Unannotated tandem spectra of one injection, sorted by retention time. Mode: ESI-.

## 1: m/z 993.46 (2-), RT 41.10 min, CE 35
abundant: 922.78; 944.74; 945.55; 971.78 | less abundant: 795.73; 816.96; 817.77; 907.79; 913.79; 923.61; 929.85; 935.54; 936.36; 962.89; 963.59; 972.61; 978.85 | low abundance: 808.26; 900.66; 920.70; 921.90; 979.60

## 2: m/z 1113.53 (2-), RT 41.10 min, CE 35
abundant: 1047.06; 1056.09; 1095.60 | less abundant: 1037.94; 1040.86; 1080.58; 1086.65; 1089.59; 1098.52 | low abundance: 624.51; 866.99; 915.52; 924.43; 933.35; 997.24; 1022.95; 1031.90; 1032.70; 1041.64; 1074.61; 1090.71; 1451.47

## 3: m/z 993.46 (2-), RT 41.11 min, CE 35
abundant: 817.61; 923.19; 945.21; 972.17 | less abundant: 795.40; 901.17; 908.21; 930.20; 936.05; 936.71; 950.16; 963.27; 973.08; 979.18 | low abundance: 796.12; 808.68; 914.05; 914.74; 924.04; 946.12; 957.20; 964.09

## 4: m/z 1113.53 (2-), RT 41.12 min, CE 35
abundant: 1047.27; 1095.78 | less abundant: 1032.23; 1041.26; 1055.95; 1056.56; 1080.86; 1086.81; 1089.83; 1098.55 | low abundance: 867.08; 876.10; 924.42; 925.09; 933.30; 1023.00; 1037.93; 1038.75; 1048.13; 1071.97; 1096.76; 1099.25

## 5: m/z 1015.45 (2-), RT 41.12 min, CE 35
abundant: 944.53; 957.84; 966.47; 993.49; 996.67; 1000.49 | less abundant: 817.00; 929.63; 936.17; 942.88; 948.95; 951.58; 991.61; 997.62 | low abundance: 786.11; 795.08; 909.03; 922.61; 926.74; 935.43; 949.67; 984.28

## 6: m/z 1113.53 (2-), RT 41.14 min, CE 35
abundant: 1047.05; 1056.02; 1089.77; 1095.79 | less abundant: 924.66; 1041.31; 1047.70; 1056.63; 1080.83; 1086.76; 1098.78 | low abundance: 1017.25; 1023.60; 1026.33; 1031.62; 1032.29; 1037.97; 1038.57; 1072.05; 1081.86; 1090.53; 1096.63

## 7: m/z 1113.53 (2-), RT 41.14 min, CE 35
abundant: 1047.04; 1056.06; 1089.61; 1095.67 | less abundant: 924.58; 1040.97; 1080.50; 1086.74; 1098.66 | low abundance: 1009.46; 1022.97; 1025.34; 1031.48; 1032.12; 1038.04; 1041.77; 1067.56; 1071.61; 1074.33; 1091.16; 1095.03; 1999.54

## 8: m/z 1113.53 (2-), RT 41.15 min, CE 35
abundant: 1047.30; 1056.26; 1089.83; 1095.80 | less abundant: 924.72; 1032.75; 1038.33; 1048.19; 1057.07; 1096.63; 1098.88 | low abundance: 867.04; 915.83; 1031.96; 1040.97; 1041.76; 1080.88; 1081.67; 1086.75; 1087.61; 1090.59; 1099.72

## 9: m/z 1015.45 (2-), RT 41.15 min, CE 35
abundant: 935.77; 944.59; 948.91; 957.81; 966.58; 993.51 | less abundant: 817.02; 909.02; 926.90; 929.41; 942.55; 951.51; 984.62; 991.64; 996.46; 997.43; 1000.37 | low abundance: 795.05; 872.18; 920.47; 922.53; 1000.98

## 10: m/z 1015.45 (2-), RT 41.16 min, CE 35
abundant: 957.75; 958.47; 966.72; 993.71 | less abundant: 816.94; 817.63; 887.28; 909.10; 929.77; 935.69; 942.74; 944.47; 945.11; 949.16; 951.74; 985.01; 991.72; 997.60; 1000.69 | low abundance: 920.70; 922.68; 936.53

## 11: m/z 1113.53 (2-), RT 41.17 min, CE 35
abundant: 1047.28; 1056.24; 1089.85; 1095.84 | less abundant: 1041.22; 1080.77; 1098.84 | low abundance: 866.94; 884.52; 915.78; 924.73; 932.95; 1023.19; 1032.01; 1032.74; 1038.12; 1038.84; 1048.05; 1071.90; 1086.80; 1087.73; 1946.49

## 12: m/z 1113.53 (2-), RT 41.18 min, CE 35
abundant: 1047.07; 1056.03; 1089.65; 1095.59 | less abundant: 924.41; 1031.97; 1041.18; 1080.66; 1098.57 | low abundance: 866.99; 915.52; 933.30; 1022.97; 1029.11; 1037.97; 1038.73; 1056.66; 1067.48; 1071.82; 1086.51; 1087.22; 1451.71

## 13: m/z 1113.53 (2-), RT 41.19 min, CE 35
abundant: 1047.34; 1056.42; 1095.86; 1096.56 | less abundant: 924.70; 1038.86; 1041.26; 1048.03; 1057.11; 1080.76; 1087.07; 1089.78; 1098.83; 1099.61 | low abundance: 933.40; 1023.05; 1032.04; 1032.81; 1038.06; 1042.13; 1090.63; 1097.17

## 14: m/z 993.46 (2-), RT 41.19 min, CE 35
abundant: 817.64; 923.26; 945.20; 972.17 | less abundant: 795.40; 908.20; 924.13; 930.24; 936.32; 963.66; 973.09; 979.05 | low abundance: 796.27; 857.39; 886.28; 900.89; 901.64; 914.32; 946.14; 950.27; 962.91; 976.40

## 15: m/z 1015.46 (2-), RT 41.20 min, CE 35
abundant: 944.72; 958.19; 966.71; 993.64 | less abundant: 816.93; 817.60; 920.70; 929.55; 935.84; 942.75; 949.09; 951.49; 952.14; 957.47; 984.85; 991.41; 997.42; 998.05; 1000.81 | low abundance: 795.23; 936.56; 992.04

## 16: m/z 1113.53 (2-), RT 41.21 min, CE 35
abundant: 1047.60; 1056.75; 1096.18 | less abundant: 1032.64; 1041.45; 1046.98; 1048.20; 1055.99; 1081.28; 1089.82; 1095.48; 1098.90; 1995.06 | low abundance: 924.72; 1023.14; 1031.85; 1037.87; 1038.72; 1086.94; 1087.64; 1090.61; 1099.65

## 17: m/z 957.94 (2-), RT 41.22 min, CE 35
abundant: 817.14; 887.03; 909.15; 936.09 | less abundant: 795.18; 808.16; 865.12; 878.11; 887.63; 900.02; 900.77; 927.17; 940.04 | low abundance: 764.11; 773.01; 786.07; 857.16; 866.21; 907.65; 914.05; 1370.40; 1836.89

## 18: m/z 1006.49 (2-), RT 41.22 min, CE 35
abundant: 982.77; 988.80; 991.79 | less abundant: 973.77 | low abundance: 525.41; 808.73; 817.46; 818.07; 826.38; 827.19; 915.25; 924.22; 958.89; 967.73; 974.68; 976.73; 979.81; 983.60; 984.72; 989.56; 997.54; 1451.77

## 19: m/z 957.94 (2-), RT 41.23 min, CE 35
abundant: 795.19; 816.98; 817.62; 887.27; 900.33; 909.24; 927.32; 936.02; 936.65 | less abundant: 786.30; 808.19; 826.26; 856.86; 865.32; 878.35; 891.39; 914.28 | low abundance: 773.19; 866.23; 898.78; 928.05; 940.41

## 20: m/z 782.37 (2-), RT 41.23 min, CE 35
abundant: 660.95; 709.41 | less abundant: 612.41; 652.34; 1322.75 | low abundance: 596.45; 625.51; 645.99; 700.27; 737.48; 764.43; 1305.81

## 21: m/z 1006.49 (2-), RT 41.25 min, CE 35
abundant: 982.79; 988.81; 991.76 | less abundant: 817.51; 973.88 | low abundance: 525.34; 808.38; 818.15; 826.74; 915.01; 924.31; 958.72; 960.55; 967.73; 976.60; 977.45; 979.80; 983.65; 989.71; 992.62; 997.51; 1451.67

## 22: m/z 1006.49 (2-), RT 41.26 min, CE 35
abundant: 982.70; 988.66; 991.51 | less abundant: 817.42; 973.54; 992.15 | low abundance: 495.29; 525.37; 818.07; 826.40; 902.04; 915.15; 961.49; 964.84; 967.41; 974.16; 976.73; 979.77; 983.76; 989.65; 997.63; 1382.80

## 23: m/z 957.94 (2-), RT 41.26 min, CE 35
abundant: 795.07; 817.15; 886.99; 909.20; 936.11 | less abundant: 772.96; 865.19; 878.25; 887.65; 900.17; 926.89; 927.68 | low abundance: 764.44; 786.19; 808.17; 826.19; 856.83; 876.49; 914.18; 940.52; 943.22; 1836.86

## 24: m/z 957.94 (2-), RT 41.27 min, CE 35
abundant: 795.21; 817.18; 865.29; 886.97; 887.63; 900.18; 909.03; 909.66; 927.30; 936.02; 936.62 | less abundant: 786.23; 808.09; 856.88; 878.68; 914.18; 928.04 | low abundance: 764.36; 773.28; 877.94; 940.23; 1837.03

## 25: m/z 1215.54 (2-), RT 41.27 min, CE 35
abundant: 1158.32; 1184.83; 1191.93; 1197.93; 1198.58; 1200.83; 1993.53 | less abundant: 1056.47; 1149.03; 1149.72; 1175.84; 1182.82; 1189.64; 1193.71; 1388.56 | low abundance: 791.37; 1042.62; 1047.83; 1122.75; 1134.34; 1183.58; 1188.80

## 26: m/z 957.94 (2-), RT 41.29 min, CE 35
abundant: 795.18; 816.95; 887.04; 908.96; 909.63; 927.17; 936.00 | less abundant: 808.13; 856.74; 864.99; 878.19; 887.65; 900.01; 900.64; 914.09; 936.68 | low abundance: 773.22; 817.60; 825.95; 865.67; 905.55; 940.28

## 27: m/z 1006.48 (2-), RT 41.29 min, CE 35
abundant: 982.83; 988.81; 991.78 | less abundant: 973.78; 989.65; 997.67 | low abundance: 525.28; 817.38; 818.03; 826.33; 827.19; 915.14; 924.33; 958.82; 965.17; 967.67; 974.77; 976.74; 979.91; 1199.68; 1433.57; 1451.65

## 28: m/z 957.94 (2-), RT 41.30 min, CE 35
abundant: 795.20; 887.21; 908.95; 909.70; 936.24 | less abundant: 816.99; 817.67; 865.33; 878.33; 900.32; 914.36; 927.26; 937.07 | low abundance: 773.02; 857.05; 888.07; 898.41; 901.11; 928.05; 940.65; 1370.50; 1837.86

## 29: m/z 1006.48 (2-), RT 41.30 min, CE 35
abundant: 982.61; 988.65; 991.52 | less abundant: 817.61; 973.72 | low abundance: 525.26; 826.25; 827.48; 915.18; 924.13; 958.80; 960.43; 967.59; 975.07; 976.71; 979.70; 983.85; 989.52; 992.17; 997.42; 1167.29; 1451.68

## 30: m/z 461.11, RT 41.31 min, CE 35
abundant: 253.09; 415.18

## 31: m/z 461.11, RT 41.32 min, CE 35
abundant: 253.10; 415.20

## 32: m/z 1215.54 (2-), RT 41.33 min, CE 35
abundant: 1158.01; 1158.65; 1184.90; 1191.82; 1197.86; 1198.60; 1200.78 | less abundant: 791.51; 1042.50; 1056.75; 1134.26; 1136.21; 1143.37; 1149.23; 1182.76; 1189.14; 1192.84; 1193.88; 1388.65 | low abundance: 1127.33; 1175.92; 1176.60

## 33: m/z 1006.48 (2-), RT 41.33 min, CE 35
abundant: 982.66; 988.54; 991.65 | less abundant: 817.51; 973.66; 989.20 | low abundance: 525.24; 630.33; 802.27; 826.33; 909.05; 924.34; 960.71; 974.57; 975.32; 976.53; 980.02; 982.04; 984.21; 997.60; 1433.77; 1439.55

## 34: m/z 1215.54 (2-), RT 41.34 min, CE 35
abundant: 1158.36; 1185.23; 1191.94; 1192.79; 1197.84; 1198.73 | less abundant: 1042.42; 1056.82; 1136.40; 1143.34; 1149.30; 1150.13; 1159.16; 1176.47; 1182.88; 1183.80; 1188.93; 1189.54; 1193.92; 1200.43; 1201.25; 1388.65

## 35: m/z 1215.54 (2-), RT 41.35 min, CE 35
abundant: 1158.04; 1184.60; 1191.73; 1197.89 | less abundant: 1056.52; 1149.09; 1175.60; 1182.80; 1188.94; 1193.60; 1196.80; 1200.46; 1388.62 | low abundance: 791.37; 1042.48; 1047.60; 1134.14; 1140.16; 1142.96; 1169.57; 1185.65; 1189.57

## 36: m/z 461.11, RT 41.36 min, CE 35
abundant: 253.09; 415.18

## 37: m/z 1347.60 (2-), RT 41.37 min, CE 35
abundant: 1158.30; 1198.28; 1316.86; 1323.78; 1325.86; 1329.60; 1330.25 | less abundant: 1056.51; 1149.37; 1176.28; 1281.29; 1288.47; 1290.22; 1302.08; 1306.53; 1307.63; 1314.69; 1320.98; 1325.07; 1332.74; 1388.66; 1712.67

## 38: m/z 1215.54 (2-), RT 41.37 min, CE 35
abundant: 1056.82; 1158.29; 1184.79; 1191.88; 1197.54; 1198.18 | less abundant: 1122.60; 1127.58; 1134.34; 1149.01; 1149.70; 1182.75; 1189.08; 1192.74; 1193.84; 1200.78; 1388.54 | low abundance: 1042.57; 1143.14; 1174.51; 1175.98; 1176.73

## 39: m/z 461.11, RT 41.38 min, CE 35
abundant: 253.07; 254.06; 416.30 | less abundant: 415.58

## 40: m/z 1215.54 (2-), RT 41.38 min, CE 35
abundant: 1158.12; 1191.60; 1197.86 | less abundant: 1056.44; 1136.07; 1149.00; 1182.45; 1184.59; 1189.25; 1192.76; 1193.50; 1196.89; 1200.64; 1388.62 | low abundance: 1042.35; 1047.63; 1073.89; 1127.10; 1134.03; 1169.69; 1183.28; 1188.37

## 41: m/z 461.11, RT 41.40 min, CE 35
abundant: 253.07; 254.07; 416.20 | less abundant: 415.26 | low abundance: 426.22

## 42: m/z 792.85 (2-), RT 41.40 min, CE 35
abundant: 774.96 | less abundant: 701.96; 710.95 | low abundance: 783.93; 992.54

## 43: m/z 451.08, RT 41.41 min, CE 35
abundant: 253.08

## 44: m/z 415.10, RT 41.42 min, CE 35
abundant: 253.08 | less abundant: 252.03 | low abundance: 295.07

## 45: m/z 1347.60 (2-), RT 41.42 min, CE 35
abundant: 1056.77; 1158.39; 1197.99; 1316.83; 1323.88; 1325.69; 1329.58; 1330.19; 1388.54 | less abundant: 791.42; 1149.48; 1189.49; 1198.65; 1281.33; 1290.28; 1306.53; 1307.74; 1314.53; 1315.20; 1321.35; 1332.45; 1333.12

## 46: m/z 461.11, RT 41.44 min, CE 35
abundant: 253.06; 254.08; 416.24 | less abundant: 415.16

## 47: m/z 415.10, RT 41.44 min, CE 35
abundant: 253.06 | less abundant: 252.13 | low abundance: 295.16

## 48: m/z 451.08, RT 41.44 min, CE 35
abundant: 253.10

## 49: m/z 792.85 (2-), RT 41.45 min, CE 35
abundant: 774.93 | less abundant: 701.96; 710.94 | low abundance: 719.29; 746.46; 776.19; 783.99; 992.42; 1404.55

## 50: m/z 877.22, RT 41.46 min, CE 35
abundant: 845.85; 854.69; 858.53 | less abundant: 705.06; 859.44; 867.66 | low abundance: 646.55; 721.90; 746.75; 761.43; 779.07; 788.29; 794.52; 800.81; 816.16; 832.46; 833.63; 837.12; 843.32; 846.59; 847.51; 862.28

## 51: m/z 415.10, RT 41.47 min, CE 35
abundant: 253.04 | less abundant: 252.07 | low abundance: 295.16

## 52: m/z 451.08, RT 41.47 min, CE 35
abundant: 253.06

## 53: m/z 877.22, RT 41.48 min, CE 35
abundant: 832.54; 845.98; 854.50; 855.19; 858.70 | less abundant: 847.01; 859.51; 861.76; 867.33; 868.17 | low abundance: 630.23; 676.72; 715.19; 761.23; 788.31; 803.60; 805.07; 811.02; 828.21; 833.54; 853.31; 860.66

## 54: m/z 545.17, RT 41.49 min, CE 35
abundant: 283.18; 380.27; 528.36 | less abundant: 253.11; 429.23; 514.29 | low abundance: 228.20; 229.22; 243.98; 383.31; 384.55; 399.42; 430.38; 455.96; 470.33; 488.43; 500.40; 501.29; 515.41; 526.39; 527.50; 535.95

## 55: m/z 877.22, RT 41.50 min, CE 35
abundant: 845.85; 854.57; 858.69 | less abundant: 837.64; 855.19; 859.59 | low abundance: 544.47; 653.09; 695.53; 746.69; 776.71; 784.47; 788.64; 798.28; 818.23; 822.74; 832.59; 844.57; 846.66; 861.85; 862.60; 868.01

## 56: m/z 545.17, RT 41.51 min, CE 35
abundant: 283.27 | less abundant: 380.28; 429.41; 514.29; 527.29; 528.25 | low abundance: 226.13; 228.04; 244.11; 253.14; 261.04; 366.21; 406.60; 430.41; 470.35; 500.46; 507.33; 511.33; 515.34; 522.67; 526.48; 536.78

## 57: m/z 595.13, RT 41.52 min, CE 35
abundant: 371.05; 397.07 | less abundant: 327.11; 389.17 | low abundance: 173.02; 191.03; 197.08; 223.18; 265.24; 269.28; 270.20; 271.18; 291.07; 353.16; 415.27; 550.43; 563.57; 564.51; 572.57; 576.49; 577.34; 585.71

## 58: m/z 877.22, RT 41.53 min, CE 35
abundant: 529.26; 789.73; 794.77; 811.66; 833.67; 847.14; 855.46; 859.26; 860.03; 861.47; 863.89 | less abundant: 678.56; 704.50; 747.79; 785.53; 814.65; 835.41; 848.53; 851.63; 856.19; 862.84; 868.39

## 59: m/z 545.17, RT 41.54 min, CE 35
abundant: 283.26; 380.27; 528.34 | less abundant: 226.29; 429.40; 514.28; 526.44; 527.32 | low abundance: 209.16; 228.16; 244.11; 253.11; 261.17; 265.15; 342.06; 383.31; 428.75; 430.46; 500.63; 511.18; 515.49; 523.12

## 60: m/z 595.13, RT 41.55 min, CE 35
abundant: 371.06; 397.09 | less abundant: 327.13; 389.16 | low abundance: 173.00; 191.05; 197.07; 223.14; 237.10; 265.14; 270.13; 271.07; 291.40; 353.15; 415.17; 475.34; 542.37; 551.23; 572.79; 576.85; 585.46; 586.47

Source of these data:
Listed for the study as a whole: food metagenome, blank sample
MS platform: LTQ-FT (Thermo Fisher Scientific)
Sample: food: Pork hum; organism: food metagenome
Title: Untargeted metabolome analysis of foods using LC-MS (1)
